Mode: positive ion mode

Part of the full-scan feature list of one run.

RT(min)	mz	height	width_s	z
10.63	165.986	2.9e4	5	-
10.63	163.989	2.7e4	3	-
10.63	137.987	1.3e5	4	-
10.64	172.957	6.4e4	3	-
10.64	96.962	6.3e4	5	-
10.64	131.930	3.2e4	3	-
10.64	241.884	2.8e4	3	-
10.64	174.954	2.3e4	3	-
10.64	128.952	2.5e5	21	1
10.64	124.087	3.7e4	6	-
10.64	258.887	2.6e4	8	-
10.64	111.983	2.1e4	11	-
10.64	142.976	1.9e4	12	-
10.65	113.964	4.4e5	22	1
10.65	169.977	4.6e4	14	-
10.67	89.507	6.0e4	9	-
10.68	158.962	5.7e4	14	-
10.70	130.967	1.9e5	14	-
10.70	219.899	2.6e4	9	-
10.70	260.925	2.3e4	11	-
10.70	97.992	5.0e4	16	-
10.71	125.987	1.8e5	21	-
10.73	171.992	2.0e4	21	-
10.87	182.985	3.5e4	31	-
10.90	154.992	9.5e4	33	-
11.00	214.920	7.1e5	1	-
11.00	84.961	6.2e5	1	-
11.00	298.046	5.8e4	2	-
11.00	316.055	2.1e4	1	-
11.01	141.960	1.9e5	41	-
11.01	200.995	2.3e4	26	-
11.43	273.955	2.0e4	5	1
11.50	214.920	7.3e5	1	1
11.50	84.961	7.0e5	1	-
11.50	474.839	1.6e5	3	-
11.50	344.880	1.3e5	2	1
11.50	238.887	8.0e4	2	-
11.50	298.046	7.5e4	2	-
11.50	88.954	1.9e4	2	-
11.51	158.028	2.1e4	60	-
11.65	236.070	2.5e4	3	-
11.73	236.073	2.6e4	13	-
11.87	128.019	2.5e4	59	-
